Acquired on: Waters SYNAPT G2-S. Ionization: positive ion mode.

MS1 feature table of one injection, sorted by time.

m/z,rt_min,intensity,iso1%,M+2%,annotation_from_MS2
407.165,5.22,3.0e3,-,-,
455.189,5.22,2.2e3,-,-,
195.912,5.22,2.1e3,-,-,
190.933,5.22,1.9e3,-,-,
328.211,5.30,1.6e4,-,-,
297.166,5.30,6.9e3,19,-,
370.221,5.30,4.3e3,41,-,
463.155,5.36,1.6e5,-,-,
151.075,5.36,2.9e4,-,-,
265.142,5.36,1.4e4,-,-,
247.132,5.36,1.2e4,17,-,
374.252,5.36,3.9e3,-,-,
123.080,5.36,3.2e3,9,-,
126.972,5.36,1.6e3,-,-,
171.064,5.41,5.5e3,-,-,
239.058,5.41,3.0e3,-,-,
254.023,5.41,3.0e3,-,-,
115.054,5.41,2.4e3,-,-,
223.093,5.41,1.9e3,-,-,
286.201,5.49,2.7e4,16,-,
401.176,5.49,8.2e3,-,-,
225.148,5.49,5.0e3,16,-,
137.988,5.49,4.0e3,-,-,
473.197,5.49,3.5e3,26,-,
409.145,5.49,2.4e3,-,-,
371.166,5.55,7.7e4,17,3,
421.145,5.55,2.7e4,20,-,
363.143,5.55,9.2e3,17,-,
159.117,5.55,6.3e3,12,-,
229.141,5.55,4.0e3,-,-,
393.148,5.55,3.9e3,-,-,
195.136,5.55,3.7e3,-,-,
194.069,5.55,3.6e3,-,-,
387.132,5.55,3.4e3,-,-,
172.976,5.55,2.4e3,-,-,
369.150,5.55,1.6e3,-,-,
330.226,5.63,1.4e4,-,-,
295.153,5.63,9.9e3,-,-,
313.164,5.63,9.0e3,-,-,
277.142,5.63,6.9e3,-,-,
425.139,5.63,3.9e3,-,-,
259.132,5.63,1.9e3,-,-,
298.138,5.77,3.4e3,-,-,
189.125,5.77,1.9e3,-,-,
113.940,5.83,2.8e3,-,-,
349.163,5.89,7.0e3,-,-,
293.075,5.89,2.8e3,-,-,
291.056,5.89,1.7e3,-,-,
187.075,6.17,4.7e3,-,-,
191.069,6.17,1.8e3,-,-,
457.021,6.25,3.7e4,-,-,
490.068,6.25,1.3e4,26,-,
145.044,6.25,7.6e3,-,-,
553.040,6.25,5.8e3,-,-,
133.049,6.25,5.1e3,-,-,
109.059,6.25,3.1e3,-,-,
151.052,6.25,2.4e3,-,-,
107.044,6.25,1.6e3,-,-,
259.030,6.31,6.0e3,-,-,
121.054,6.31,5.0e3,-,-,
177.057,6.31,3.7e3,-,-,
342.093,6.31,1.8e3,-,-,
118.040,6.31,1.7e3,-,-,
316.248,6.80,3.6e4,18,-,
199.021,6.80,1.2e4,-,-,
393.222,6.80,5.7e3,-,-,
373.273,6.80,2.5e3,-,-,
217.032,6.80,2.3e3,-,-,
130.050,6.80,2.1e3,-,-,
109.102,6.80,1.8e3,-,-,
118.065,6.80,1.8e3,-,-,
249.185,6.80,1.8e3,-,-,
245.155,6.80,1.7e3,-,-,
521.270,6.86,3.4e4,29,-,
179.143,6.86,2.1e4,-,-,
519.218,6.86,2.0e4,-,-,
161.133,6.86,1.9e4,-,-,
137.133,6.86,1.7e4,-,-,
357.278,6.86,1.3e4,27,-,
269.226,6.86,1.2e4,-,-,
165.091,6.86,9.6e3,-,-,
351.179,6.86,9.2e3,-,-,
591.312,6.86,9.2e3,-,-,
237.149,6.86,6.8e3,-,-,
485.234,6.86,6.7e3,-,-,
355.263,6.86,6.1e3,24,-,
319.190,6.86,5.2e3,-,-,
287.237,6.86,4.9e3,-,-,
119.086,6.86,4.2e3,-,-,
135.117,6.86,3.9e3,-,-,
375.177,6.86,2.9e3,-,-,
133.101,6.86,2.9e3,-,-,
321.205,6.86,2.8e3,-,-,
105.070,6.86,2.7e3,-,-,
465.209,6.86,2.6e3,-,-,
253.195,6.86,2.0e3,-,-,
495.219,6.86,1.9e3,-,-,
349.198,6.86,1.9e3,-,-,
412.284,6.86,1.7e3,-,-,
391.209,6.86,1.7e3,-,-,
328.248,6.94,1.3e4,-,-,
291.120,6.94,4.9e3,-,-,
537.264,6.94,4.1e3,-,-,
261.109,6.94,2.6e3,-,-,
356.243,6.94,2.5e3,-,-,
455.223,6.94,2.3e3,-,-,
317.210,6.94,2.2e3,-,-,
377.230,6.94,2.0e3,-,-,
257.226,6.94,2.0e3,-,-,
271.205,6.94,1.7e3,-,-,
172.976,6.94,1.6e3,-,-,
533.233,6.94,1.6e3,-,-,
255.210,7.00,6.2e4,-,-,C19H27+
209.117,7.00,4.3e4,-,-,
340.248,7.00,4.0e4,23,-,
489.244,7.00,3.6e4,-,-,
273.221,7.00,1.7e4,-,-,
441.208,7.00,1.3e4,21,-,
454.292,7.00,1.0e4,-,-,
251.127,7.00,7.3e3,-,-,
215.179,7.00,5.8e3,-,-,
199.148,7.00,3.7e3,-,-,
159.117,7.00,2.8e3,-,-,
339.267,7.00,2.4e3,-,-,
173.133,7.00,2.2e3,-,-,
265.178,7.00,2.1e3,-,-,
147.117,7.00,1.6e3,-,-,
213.164,7.00,1.6e3,-,-,
511.250,7.08,6.1e3,-,-,
344.189,7.08,3.7e3,-,-,
517.239,7.08,2.8e3,-,-,
384.274,7.08,1.8e3,-,-,
437.177,7.08,1.8e3,-,-,
405.151,7.14,2.0e5,-,-,
414.299,7.14,5.0e4,27,-,
161.132,7.14,1.7e4,-,-,
555.308,7.14,1.4e4,-,-,
533.310,7.14,3.3e3,-,-,
386.289,7.14,2.7e3,-,-,
382.258,7.14,2.6e3,-,-,
427.134,7.14,2.1e3,-,-,
342.263,7.22,1.8e4,18,-,
470.285,7.22,1.6e4,-,-,
513.265,7.22,8.7e3,-,-,
279.231,7.22,2.2e3,29,-,
464.281,7.28,1.8e3,37,-,
591.312,7.33,1.2e4,-,-,
357.278,7.33,8.5e3,19,-,
485.267,7.33,5.5e3,-,-,
368.278,7.41,9.3e3,-,-,
519.254,7.41,9.1e3,33,-,C26H40NaO9+
319.190,7.41,7.3e3,-,-,
303.231,7.41,3.8e3,-,-,
165.091,7.41,2.3e3,-,-,
139.988,7.74,3.8e3,-,-,
100.957,7.80,2.1e3,-,-,
115.964,7.88,1.8e3,-,-,
359.239,8.15,2.1e4,-,-,
332.330,8.15,2.0e3,-,-,
365.134,8.61,7.8e3,-,-,
313.234,8.67,2.5e3,-,-,
269.208,8.67,1.8e3,-,-,
351.098,8.73,2.4e3,-,-,
335.124,8.73,2.3e3,-,-,
301.140,8.81,5.8e3,-,-,
297.239,9.27,1.8e3,20,-,
473.344,9.32,2.2e3,-,-,
429.317,9.32,2.0e3,-,-,
311.255,9.51,1.0e4,14,-,
355.281,9.51,4.7e3,-,-,
170.096,9.51,2.0e3,-,-,C12H12N+
399.307,9.64,1.6e3,-,-,
325.270,9.78,2.3e3,14,-,
550.626,9.91,4.2e3,-,-,
429.240,10.63,2.5e3,-,-,
413.265,10.63,1.8e3,32,-,
311.080,10.92,1.6e4,-,-,
229.141,11.65,1.7e4,-,-,
225.148,11.69,6.4e3,17,-,
312.083,11.88,2.4e3,13,-,
124.087,12.03,2.3e3,12,-,
610.181,12.21,2.4e3,-,-,
611.182,12.21,1.7e3,-,-,
230.144,13.26,2.5e3,-,-,
103.956,13.32,2.3e3,-,-,
144.982,13.32,1.7e3,-,-,
139.988,13.40,7.4e4,-,-,
125.986,13.40,1.1e4,-,-,
101.950,13.46,1.9e3,-,-,
108.961,13.46,1.8e3,-,-,
122.964,13.46,1.6e3,-,-,
131.930,13.54,4.1e3,-,-,
113.964,13.73,1.8e4,-,-,
141.959,13.73,4.2e3,-,-,
137.988,13.78,1.5e4,7,-,
142.966,13.78,3.2e3,-,-,
131.951,13.86,2.5e3,-,-,
130.967,13.92,2.6e3,-,-,
